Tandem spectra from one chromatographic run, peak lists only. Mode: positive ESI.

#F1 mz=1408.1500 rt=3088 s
889.6276,1.3; 888.9128,20.5
887.9330,78.2; 886.9396,49.8
885.9115,2.4; 808.0128,1.5
719.8815,1.4; 718.9127,4.3
717.8806,3.5; 705.8207,24.5
704.8298,100.0; 703.8647,82.1
703.1926,5.3; 686.9178,2.9
685.8533,2.5; 367.3076,1.7

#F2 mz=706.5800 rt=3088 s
187.0810,3.1; 186.0776,25.0
185.0769,33.4; 184.0732,100.0
124.9998,3.4; 104.1072,1.2

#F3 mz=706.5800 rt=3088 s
688.7760,7.0; 687.8649,15.4
187.0811,1.5; 186.1493,18.2
185.1293,34.3; 184.1329,100.0

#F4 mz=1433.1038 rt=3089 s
1374.4749,1.7; 914.5651,3.9
913.8619,100.0; 912.9565,4.1
886.8131,1.4; 854.8705,1.1
834.0127,2.1; 744.7686,7.8
731.6420,2.3; 730.7537,81.6
717.7923,3.2; 704.7344,1.5
703.7802,60.0; 685.8982,1.9

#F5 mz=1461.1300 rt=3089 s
1401.3973,2.2; 941.8641,31.4
940.8878,100.0; 939.9111,70.1
939.2383,4.9; 771.7943,9.9
770.7687,6.5; 758.7966,19.9
757.7825,81.6; 756.7654,63.8
731.8561,3.3; 730.7220,8.4
718.8110,2.6; 717.7850,2.8
705.7648,11.5; 704.7994,48.0
703.7997,46.4; 703.0651,2.4

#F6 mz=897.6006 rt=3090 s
880.2031,62.0; 840.9071,9.4
840.1361,12.3; 838.0023,14.7
782.1023,19.2; 780.8081,100.0
774.0144,11.1; 757.0225,35.5
714.8116,13.2; 703.9298,34.8
637.9020,10.5; 636.8757,9.9
601.7285,13.0; 592.6938,17.4
579.7971,15.2; 558.5563,9.5
550.7902,9.0; 520.6407,9.4

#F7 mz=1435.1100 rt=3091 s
1375.4265,2.0; 915.8640,29.9
914.8757,100.0; 913.8911,73.9
887.8467,2.6; 746.9039,2.6
745.8663,9.2; 744.8643,6.1
732.8116,17.7; 731.7803,76.9
730.7595,66.4; 718.9161,2.4
717.7595,2.0; 705.8627,13.4
704.8110,55.8; 703.8160,52.7
686.7949,2.2; 685.6995,1.7

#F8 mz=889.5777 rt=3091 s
871.9213,37.9; 857.8733,11.7
831.8685,4.7; 788.8705,5.0
759.6720,5.4; 758.8075,100.0
757.8164,35.5; 756.8859,16.7
744.7906,10.4; 731.3885,5.5
706.8728,36.3; 705.9995,23.9
705.0319,8.5; 629.7595,74.7
607.5886,8.1; 603.7736,7.6
581.5297,9.6; 287.2597,5.2

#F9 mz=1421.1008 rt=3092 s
1362.4386,1.3; 902.8054,1.8
901.8307,100.0; 887.0311,1.6
842.9503,1.6; 821.9305,1.5
732.9244,6.5; 732.3124,1.4
719.7383,1.5; 718.7545,75.4
717.9021,6.4; 704.9045,1.5
703.8243,59.9; 685.7603,2.1

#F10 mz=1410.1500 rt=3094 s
890.9497,8.1; 889.9288,55.3
888.9177,73.6; 887.9437,52.0
887.0792,16.8; 886.0299,1.6
808.9653,1.5; 720.8927,2.5
719.9014,3.8; 718.8002,3.4
707.8099,9.0; 706.8047,47.4
705.8136,100.0; 704.8553,88.7
703.8049,34.0; 687.9584,3.9
686.8438,2.9; 367.2812,1.9

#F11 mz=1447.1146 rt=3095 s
1389.5115,1.8; 1388.5063,1.2
928.8580,48.8; 927.8429,100.0
868.8943,1.2; 847.9209,1.3
759.8402,6.8; 758.7899,8.3
746.8075,1.0; 745.7692,36.0
744.7542,79.4; 743.7616,2.3
730.8049,2.8; 718.8954,3.4
717.7980,2.9; 704.7840,23.8
703.7864,56.2; 685.7962,2.4

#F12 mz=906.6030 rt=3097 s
890.0850,66.0; 888.8766,46.5
871.8097,46.5; 847.0952,75.0
835.8381,29.2; 792.0267,39.1
786.8223,34.9; 765.8081,63.4
643.2120,33.5; 629.8513,87.5
618.4698,23.8; 595.7082,36.3
581.6074,36.9; 429.9820,31.6
429.3515,51.3; 376.3941,100.0
355.2207,48.2; 344.1874,60.5

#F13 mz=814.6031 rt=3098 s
796.6954,5.7; 756.9557,10.7
754.9454,4.4; 716.9971,2.7
673.9006,4.8; 657.0957,2.4
630.8102,4.2; 629.7924,100.0
628.7958,16.1; 627.9261,8.7
623.6213,1.3; 587.9243,2.0
552.2183,1.6; 541.7570,2.9
539.2992,1.5; 438.8038,1.5
393.2091,1.5; 184.2115,17.9

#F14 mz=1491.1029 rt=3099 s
1442.7695,100.0; 1280.8804,11.1
973.0846,56.9; 972.0791,92.7
971.2567,34.0; 802.9003,13.6
789.8719,42.7; 788.8915,74.0
787.9313,46.8; 786.9885,14.1
761.9242,13.9; 734.8685,16.0
732.6282,12.2; 706.1132,16.7
704.8165,46.7; 703.7465,63.3
685.9046,20.3; 499.7560,15.3

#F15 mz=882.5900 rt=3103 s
873.5475,30.1; 866.0842,28.9
865.0604,100.0; 863.8789,11.2
838.9324,8.9; 824.5463,10.2
823.7865,11.5; 805.9326,26.3
765.8568,14.8; 706.0681,12.1
703.7755,10.9; 697.6646,9.6
625.8282,10.2; 621.5496,9.2
309.3402,19.2; 308.3314,10.9
300.9478,18.5; 199.2086,12.7

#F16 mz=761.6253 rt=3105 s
716.5751,5.6; 703.9062,18.7
673.3881,4.4; 585.6150,4.1
578.8657,11.0; 577.8016,6.4
576.8652,100.0; 575.8054,12.3
572.7957,4.3; 525.5370,5.0
481.5069,5.4; 344.1873,4.5
316.1824,7.3; 311.2701,9.6
284.2364,8.8; 281.3243,5.4
185.2066,15.5; 184.1787,67.5

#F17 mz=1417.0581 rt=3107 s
1403.7098,2.7; 1356.5372,4.0
1183.1287,3.7; 1158.1581,14.3
1066.8795,6.4; 925.8268,4.3
897.8954,76.5; 788.9359,3.2
728.8533,8.9; 726.8327,4.4
725.9293,2.6; 717.9971,4.2
714.7972,100.0; 710.2659,2.7
705.8461,3.8; 704.6589,8.1
703.7965,60.4; 520.8025,4.1

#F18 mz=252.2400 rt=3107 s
243.9220,21.8; 222.7744,9.9
211.1895,13.7; 200.0770,22.1
196.0489,100.0; 194.2142,100.0
156.1663,25.9; 141.8415,19.4
141.1461,63.6; 117.9078,9.4

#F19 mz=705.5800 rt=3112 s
186.0773,11.0; 185.0767,24.3
184.0730,100.0; 124.9998,1.2
104.1077,1.0

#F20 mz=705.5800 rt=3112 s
687.7680,13.2; 686.8518,1.1
186.1659,11.7; 185.1459,29.5
184.1298,100.0

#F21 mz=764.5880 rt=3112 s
746.7823,1.2; 707.6337,1.9
706.7523,94.8; 705.8527,2.3
666.7717,1.3; 623.8094,4.2
580.8585,1.2; 579.7202,100.0
578.7053,18.8; 577.7054,15.8

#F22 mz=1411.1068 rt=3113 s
1353.2854,2.7; 892.8630,2.0
891.8420,10.7; 890.8489,11.1
889.7876,10.1; 791.9454,1.4
721.6613,1.7; 720.7710,14.2
708.7311,6.5; 707.7199,9.0
706.7543,100.0; 705.9589,7.1
704.7811,6.5; 703.7501,3.5

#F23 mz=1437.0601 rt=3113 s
1378.3635,3.8; 1377.3894,4.2
915.9771,2.2; 914.9584,3.2
913.8494,6.4; 890.8705,1.9
889.8663,4.2; 745.7755,4.8
744.7908,14.9; 732.6951,2.1
731.7798,39.0; 730.7935,100.0
721.8469,4.9; 720.8051,14.0
708.4640,2.0; 707.7726,32.5
706.7832,98.0; 704.8646,1.7

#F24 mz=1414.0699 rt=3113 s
1355.4167,2.0; 1354.4130,4.5
892.8036,1.0; 891.8973,2.1
890.9059,7.1; 889.8805,5.0
792.8982,1.6; 791.9600,1.1
722.8092,3.2; 721.8029,15.5
720.8131,12.7; 709.6238,1.4
708.7396,22.2; 707.7776,100.0
706.8564,93.6

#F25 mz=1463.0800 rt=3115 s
1404.4916,3.6; 1403.3788,3.7
941.9410,1.9; 940.9747,3.0
939.8622,7.3; 890.8956,2.1
889.8739,5.1; 771.8021,5.2
770.8632,13.9; 758.8223,2.1
757.8279,41.0; 756.7971,100.0
732.8074,3.2; 731.8510,3.7
721.7783,4.4; 720.8148,14.4
707.8186,26.7; 706.7931,84.0

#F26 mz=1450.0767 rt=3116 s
1391.4192,6.1; 929.8761,2.9
928.9014,4.0; 927.8707,7.6
889.9213,5.3; 830.1715,1.7
758.8453,15.0; 746.6003,1.5
745.7355,5.2; 744.8322,100.0
743.9537,2.7; 720.8116,15.0
719.8495,1.4; 707.6787,2.2
706.8146,88.4; 705.9966,4.1
704.9066,1.7; 703.9747,1.6

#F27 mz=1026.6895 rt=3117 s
1009.0282,4.4; 994.8970,1.5
865.7272,1.2; 864.7809,44.7
702.8108,16.9; 701.9873,4.7
540.7400,100.0; 522.7424,20.8

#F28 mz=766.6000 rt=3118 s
740.9836,7.1; 717.3840,6.6
707.4567,11.2; 671.6107,7.4
609.0695,5.8; 583.4681,36.4
561.4865,17.8; 335.8686,5.9
284.8004,5.6; 199.9601,6.8
185.8726,6.8; 184.0731,100.0
170.9828,6.6; 146.9812,42.7
106.9039,8.7; 102.9994,6.0

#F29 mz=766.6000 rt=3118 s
749.8260,8.9; 748.9135,5.0
736.8738,1.4; 723.1523,1.6
709.7518,1.4; 708.8616,100.0
707.7130,80.5; 705.8070,2.0
668.7268,3.3; 638.8527,1.3
625.7704,6.4; 583.7953,15.4
581.8314,14.5; 580.7740,2.4
579.8322,9.2; 579.0173,2.2
377.4547,1.3; 184.1627,5.2

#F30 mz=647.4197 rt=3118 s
647.4219,85.5; 591.3592,100.0
535.2966,52.9; 479.2342,5.6
312.2607,1.1

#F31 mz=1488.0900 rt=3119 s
1429.5262,5.9; 965.9865,6.6
889.8475,4.6; 796.8473,16.3
783.5486,6.6; 782.7871,100.0
781.9125,5.0; 780.8531,2.0
757.8072,9.6; 756.9222,5.7
744.8596,3.4; 732.8136,2.3
731.7858,7.6; 730.8234,7.0
720.7942,9.3; 707.7614,3.7
706.7750,85.3; 704.9413,1.8

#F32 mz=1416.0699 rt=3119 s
709.5493,1.3; 708.5456,2.4
707.5410,2.1; 198.0889,1.6
187.0805,1.2; 186.0774,10.2
185.0768,21.0; 184.0731,100.0
124.9997,3.9; 104.1070,1.2
98.9841,1.4

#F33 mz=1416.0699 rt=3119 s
1357.3257,2.0; 1356.3439,6.5
893.9299,1.1; 892.8542,4.8
891.8921,5.8; 890.9116,3.8
889.9586,1.5; 794.8765,1.1
793.9431,1.5; 723.7681,7.7
722.7955,14.6; 721.7859,12.7
720.7721,5.2; 710.7626,7.1
709.7528,51.6; 708.7607,100.0
707.8012,94.4; 706.7826,41.5

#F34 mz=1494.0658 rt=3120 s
1478.7485,19.8; 1476.5472,9.0
1434.5220,14.2; 890.0044,14.4
874.0277,9.9; 802.9392,10.0
801.8809,13.6; 800.9727,8.3
788.9225,82.1; 787.8420,100.0
786.8345,56.6; 785.7020,14.7
721.9194,18.8; 720.9087,13.8
708.7656,25.5; 707.7577,92.0
706.8165,85.5; 605.5868,7.4

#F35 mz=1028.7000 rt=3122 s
1011.3817,6.9; 867.9764,2.6
866.9642,52.4; 866.0730,31.2
865.0493,3.0; 848.9032,1.8
704.8596,11.1; 703.7811,8.9
702.8458,11.4; 687.8931,2.9
543.8036,8.6; 542.7476,60.6
541.7196,100.0; 540.7434,53.2
524.7473,14.0; 523.8004,19.0
522.8195,12.9; 446.4439,2.0

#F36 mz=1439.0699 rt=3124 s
1380.5261,5.6; 1379.4768,8.4
915.9230,6.7; 914.9016,6.3
746.8170,12.7; 745.8182,13.1
744.8284,7.1; 733.8179,19.1
732.8130,75.6; 731.7927,100.0
730.7867,59.3; 722.9229,7.7
721.7947,14.9; 720.8840,7.5
709.8136,10.7; 708.7908,63.8
707.7812,97.4; 706.7972,60.5

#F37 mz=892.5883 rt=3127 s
875.9133,55.2; 874.9935,26.6
861.1737,100.0; 852.3221,20.7
834.8424,25.9; 830.8254,22.2
780.9081,15.4; 762.0055,36.5
733.7864,18.9; 716.8047,20.9
708.7960,28.1; 707.7271,43.0
706.8800,59.1; 641.1331,16.8
626.7072,20.3; 612.0394,21.0
603.8718,16.5; 535.8239,26.0

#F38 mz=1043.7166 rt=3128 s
1025.8942,19.1; 1013.0388,4.2
1012.0944,7.2; 1008.9675,4.1
989.0524,3.5; 985.1935,4.1
984.0242,3.2; 968.0341,5.8
962.8374,4.6; 956.8070,6.6
932.1324,3.9; 872.7004,5.7
849.4169,4.6; 730.7971,100.0
706.7090,3.8; 537.4399,3.6
433.2898,3.6; 309.3814,4.1

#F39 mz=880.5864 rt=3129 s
863.0197,100.0; 823.0406,29.8
816.9379,17.0; 790.9369,20.8
736.9586,20.0; 735.9769,18.5
710.8716,16.2; 695.7789,40.1
646.9539,20.5; 624.6472,24.8
620.7901,40.7; 619.8326,17.2
600.4674,18.9; 552.6193,16.7
510.6127,18.2; 509.8623,16.5
360.3950,21.1; 308.3770,18.5

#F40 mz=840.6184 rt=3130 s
823.9282,6.2; 822.7950,23.7
808.8601,12.4; 782.8041,12.8
781.8060,3.1; 710.5756,4.0
709.7605,100.0; 708.7781,28.0
707.7981,34.0; 655.7669,67.7
654.8483,9.7; 653.6851,7.4
595.8235,3.6; 585.6855,5.8
533.7108,3.4; 310.2290,4.6
309.3547,50.4; 184.0261,19.0

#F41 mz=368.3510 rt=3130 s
311.2958,2.1; 310.3086,1.5
284.2954,2.0; 132.1385,1.6
128.1071,3.7; 123.1172,2.1
111.1168,3.5; 109.1012,3.4
102.0914,31.4; 100.0757,100.0
97.1013,8.9; 95.0856,5.6

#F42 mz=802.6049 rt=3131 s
785.7708,3.9; 784.9282,12.0
766.7236,2.0; 744.9220,2.7
743.8619,12.7; 743.1892,5.4
704.9128,2.8; 683.7787,2.0
647.1815,1.8; 619.7774,1.7
617.7739,23.2; 604.6295,4.0
603.7705,100.0; 562.4857,2.1
547.7755,6.8; 520.5361,2.5
502.6783,2.0; 184.1836,28.0

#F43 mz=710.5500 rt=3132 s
188.0819,1.7; 187.0811,10.2
186.0777,44.9; 185.0770,43.5
184.0733,100.0; 124.9998,2.9

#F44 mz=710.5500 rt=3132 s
187.1411,6.4; 186.1399,41.2
185.1477,45.7; 184.1401,100.0

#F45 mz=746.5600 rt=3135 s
728.8240,2.2; 728.0770,1.3
687.6672,15.0; 686.6837,7.8
622.8115,1.8; 388.4008,1.5
186.2274,5.4; 185.1972,19.3
184.1657,100.0

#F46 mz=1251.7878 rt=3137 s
1234.4773,100.0; 1220.1356,33.1
1162.0784,13.1; 1161.3544,11.2
1140.4164,16.2; 1111.1323,10.8
1069.1251,10.6; 980.5189,10.2
929.8270,11.2; 756.8179,25.6
728.4766,13.4; 706.6864,17.4
597.6959,14.0; 550.6335,12.3
542.6932,21.1; 446.5050,12.7
310.3731,27.5; 303.3572,10.5

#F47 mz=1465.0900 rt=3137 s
1405.4497,10.2; 941.8646,5.6
940.9240,5.1; 890.8873,3.2
772.7924,12.6; 771.7989,13.4
770.7941,6.2; 759.7913,11.8
758.7833,74.8; 757.7755,100.0
756.7616,46.4; 722.7577,7.9
721.7647,11.1; 720.7622,7.6
709.8066,8.4; 708.7428,51.0
707.7550,87.8; 706.7633,53.1

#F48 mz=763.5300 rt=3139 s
665.4605,2.3; 578.5215,18.6
577.5131,1.9; 186.0784,1.3
185.0769,12.6; 184.0732,100.0
124.9997,1.0

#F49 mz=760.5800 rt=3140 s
743.8236,1.9; 742.8599,15.5
741.9987,1.8; 702.8715,1.2
619.8548,8.6; 577.7291,1.5
576.4995,1.6; 575.7239,36.5
533.7374,1.0; 532.7092,1.1
505.3803,1.4; 504.5688,1.0
281.1882,1.0; 186.1792,5.5
185.1982,7.5; 184.1722,100.0

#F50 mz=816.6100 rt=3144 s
799.8700,2.6; 798.8872,10.3
758.9572,1.8; 757.7911,2.5
731.7391,3.1; 718.9280,2.2
675.8129,1.4; 633.7240,1.6
632.6674,1.9; 631.7637,100.0
630.8087,15.0; 629.7910,12.1
603.8066,1.5; 561.7770,3.3
528.5803,1.5; 478.4678,1.9
476.4588,1.4; 184.1048,85.9

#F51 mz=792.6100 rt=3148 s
724.0538,2.4; 514.7955,2.5
502.4500,2.3; 453.0885,1.8
313.3678,2.2; 285.9876,2.3
234.0718,6.3; 233.0686,33.3
207.9987,2.8; 207.9381,1.7
186.0774,6.2; 185.0764,12.1
184.0732,100.0; 181.9849,1.8
118.8616,2.0; 112.9515,2.3
107.0869,1.8; 104.1075,2.2

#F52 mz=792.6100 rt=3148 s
776.0098,3.9; 774.8965,36.7
734.8239,6.8; 733.8165,16.8
707.7886,11.8; 694.7941,3.6
651.8530,4.9; 609.6881,7.3
608.7577,6.7; 607.7744,100.0
606.8095,21.6; 605.7836,47.8
604.8816,10.4; 573.7413,4.4
560.7420,5.7; 547.6665,3.2
522.7612,9.3; 233.2194,6.8

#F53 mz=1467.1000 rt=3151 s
1408.4419,1.7; 1407.4336,4.9
917.8876,4.4; 916.9041,6.5
915.9298,2.2; 818.9130,1.8
749.8243,1.5; 748.8274,9.3
747.8235,15.1; 746.8359,7.2
735.7776,9.9; 734.7908,64.9
733.8326,100.0; 732.8470,57.3

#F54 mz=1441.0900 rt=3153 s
1381.3781,9.1; 916.9182,5.8
891.9670,4.4; 890.9625,5.0
748.8694,9.2; 747.8416,15.4
746.8598,7.3; 735.7891,12.8
734.7758,69.7; 733.8031,100.0
732.7995,48.3; 722.8077,9.3
721.7891,13.3; 720.7528,7.0
709.8181,11.4; 708.7825,58.1
707.7816,94.2; 706.7734,48.7

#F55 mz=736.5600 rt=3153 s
736.5690,2.9; 595.4666,1.1
188.0815,1.5; 187.0807,11.0
186.0774,47.1; 185.0767,45.7
184.0731,100.0; 124.9996,3.0
104.1072,1.1

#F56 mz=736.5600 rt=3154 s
718.8782,2.1; 693.7609,9.2
677.7560,2.2; 624.7792,7.0
595.7636,15.2; 551.7970,1.0
526.6454,1.1; 188.2396,1.8
187.1328,9.5; 186.1632,51.8
185.1638,46.8; 184.1665,100.0

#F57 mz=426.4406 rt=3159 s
417.9889,6.8; 410.2831,13.8
409.4736,100.0; 396.4630,21.2
391.6791,5.5; 384.0384,12.5
381.4287,7.5; 367.4446,5.2
354.6855,7.1; 311.9258,5.4
259.2465,12.2; 246.2621,6.3
218.2045,6.4; 183.1920,5.4
171.1107,5.4; 150.9996,10.0
128.1127,6.6; 111.1201,12.5

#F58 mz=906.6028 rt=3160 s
889.8773,100.0; 888.9486,44.8
888.1569,23.3; 875.0415,31.3
765.6860,22.9; 645.8268,23.7
629.7459,37.4; 611.8031,25.0
610.4484,22.8; 609.7281,38.5
583.7004,45.8; 572.6324,23.0
429.1535,34.2; 371.3087,25.5
369.3963,29.4; 309.3206,37.6
298.2953,22.8; 282.2257,24.6

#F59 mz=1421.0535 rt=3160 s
1363.4415,3.5; 1362.5206,4.4
1314.4097,2.7; 916.0387,4.7
873.8456,3.0; 746.8590,10.3
734.8807,10.3; 733.9485,20.0
732.7927,68.9; 716.8169,15.9
716.1559,3.0; 706.8303,9.6
704.8271,10.4; 703.8462,5.7
702.8608,4.0; 690.8151,100.0
689.8881,25.2; 688.8392,16.7

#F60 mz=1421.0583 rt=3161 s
1362.2925,2.6; 1361.4185,2.8
916.9850,4.2; 915.9839,2.5
898.0118,3.7; 872.9215,3.8
871.8604,2.8; 773.7888,2.1
747.8234,8.8; 746.8705,9.5
733.8856,44.3; 732.7784,100.0
706.8873,3.9; 703.8251,6.5
702.9413,7.2; 689.7335,46.2
688.7501,83.3; 688.0818,4.4

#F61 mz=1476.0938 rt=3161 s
1417.5140,5.1; 1110.8234,3.6
1109.9369,6.5; 983.0044,1.1
927.7700,5.0; 915.9629,5.5
770.9146,3.5; 758.7973,9.6
746.8286,12.7; 745.8373,1.7
744.7412,98.4; 742.8513,1.7
733.8170,4.4; 732.7781,100.0
706.7597,2.3

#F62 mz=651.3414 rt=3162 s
634.5064,100.0; 633.8576,26.9
632.7779,11.1; 631.4080,1.6
605.6992,1.2; 595.5309,7.5
594.5446,7.7; 593.5955,2.6
592.7144,1.5; 322.0838,45.8
296.1536,2.7; 295.3390,92.2
277.3461,9.4; 185.1300,2.1
184.0857,39.0; 165.0755,1.1
151.1590,1.2; 137.1640,1.5

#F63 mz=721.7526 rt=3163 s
705.8544,6.9; 703.7539,90.1
685.8911,12.2; 666.5425,10.2
665.7136,58.9; 662.8256,67.9
661.8246,8.7; 647.6790,19.1
646.0023,7.1; 580.8428,37.5
552.7533,10.9; 538.6605,20.1
536.7988,15.0; 469.4986,7.5
369.2653,41.7; 198.1816,17.5
185.2179,19.5; 184.1120,100.0

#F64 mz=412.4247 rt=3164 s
396.3481,92.2; 352.3488,65.7
325.0584,57.4; 301.3655,100.0
241.2638,98.3; 216.2148,82.6
184.2225,98.1

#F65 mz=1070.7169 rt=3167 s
1053.0914,6.5; 1039.0050,1.1
929.0271,1.8; 910.4128,1.0
909.0453,29.1; 908.2023,7.4
756.8962,1.2; 747.5463,1.3
746.7451,19.5; 745.5264,2.2
585.6262,2.6; 584.7892,100.0
566.8280,14.2

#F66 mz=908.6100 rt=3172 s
890.9894,30.6; 877.0317,6.3
856.8521,6.7; 850.9136,9.9
796.0944,8.8; 746.9363,6.6
732.8082,7.2; 709.7437,13.5
704.6857,7.8; 650.7000,10.2
648.8132,9.4; 603.7917,48.4
585.4776,5.8; 584.7549,100.0
575.6984,6.1; 570.6680,9.7
473.4892,5.7; 304.2898,10.7

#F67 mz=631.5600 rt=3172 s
613.7634,21.0; 575.7988,18.2
557.7646,13.5; 539.8301,9.9
347.4237,56.0; 346.3878,100.0
343.4042,29.3; 342.3987,59.2
268.3172,23.9; 215.1717,10.1
203.2363,12.6; 190.1885,12.6
178.1839,18.5; 175.1736,9.9
174.2045,9.7; 173.1687,15.3
145.1236,12.2; 131.1256,10.4

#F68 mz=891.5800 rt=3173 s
873.8357,17.1; 859.9343,100.0
855.8047,2.3; 848.9659,1.7
833.8644,2.1; 832.9875,1.9
760.8966,3.1; 732.8699,1.8
706.8530,1.6; 649.7861,2.1
632.8993,2.3; 631.8291,51.3
630.7786,12.3; 629.7502,10.1
627.7762,1.7; 607.5319,2.5
602.7832,1.8; 566.9012,1.8

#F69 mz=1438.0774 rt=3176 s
1379.4480,5.1; 917.9984,1.9
917.0697,3.9; 915.9830,10.0
889.8724,4.7; 830.9266,1.8
792.0059,1.2; 746.8317,13.5
733.7577,5.8; 732.8125,100.0
720.8305,11.9; 707.6663,2.4
706.7991,85.8; 705.9133,5.0
704.8612,1.9

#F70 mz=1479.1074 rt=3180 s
1420.4780,7.0; 1419.5577,13.0
929.9374,7.0; 917.9966,5.3
917.0366,8.6; 760.8793,15.7
759.8880,11.7; 758.9360,14.2
748.9154,7.3; 747.8816,32.6
746.8638,100.0; 745.8184,86.0
744.7981,46.0; 735.8903,8.4
734.8002,41.7; 733.8126,74.9
732.7761,54.8; 720.8182,4.8

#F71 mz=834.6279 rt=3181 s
716.5143,2.2; 649.5140,4.3
448.0761,2.0; 391.9786,2.0
357.0772,2.1; 321.6971,2.0
309.2782,79.1; 283.2625,9.8
255.2312,5.6; 253.2155,6.5
227.2000,100.0; 207.9975,10.0
207.0528,2.6; 184.0731,45.4
151.1610,2.0; 134.8318,2.0
103.1228,60.4; 97.9465,2.1

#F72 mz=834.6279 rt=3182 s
817.9609,25.0; 817.1062,50.1
775.8359,14.7; 774.7925,17.7
759.9603,10.1; 747.8251,18.4
736.9640,9.0; 733.8265,9.9
732.9417,9.9; 649.8027,76.6
627.8389,10.2; 357.1400,17.1
356.2962,16.2; 281.2687,16.3
255.2967,11.0; 227.2503,100.0
208.0394,11.3; 184.0936,19.4

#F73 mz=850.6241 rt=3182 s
834.9819,2.9; 833.9363,6.5
819.9170,46.1; 816.8864,1.5
794.0089,1.8; 789.4635,1.4
779.8857,4.5; 735.8064,3.9
734.8148,100.0; 733.8094,29.7
733.0269,8.5; 720.8639,4.9
706.8879,2.6; 666.9033,2.6
591.8528,3.5; 589.8318,2.6
585.6911,60.0; 567.7760,3.0

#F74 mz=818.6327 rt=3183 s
663.2471,2.5; 578.3372,3.0
415.7735,2.5; 366.3681,2.4
254.2361,2.1; 246.0883,6.2
235.0875,3.0; 234.0723,9.9
233.0681,54.8; 218.2108,2.7
186.0778,3.9; 185.0762,13.3
184.0729,100.0; 169.0933,2.4
142.1221,6.0; 135.0923,3.1
124.9990,3.0; 104.1073,3.4

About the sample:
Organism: Homo sapiens
MS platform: LTQ Orbitrap Velos
Sample: treatment: icMERS-CoV infection; material: primary human airway epithelial cells; time: 0 h; method: lipidomics LC-MS/MS positive mode, HSS T3 column, LTQ Orbitrap Velos
Project: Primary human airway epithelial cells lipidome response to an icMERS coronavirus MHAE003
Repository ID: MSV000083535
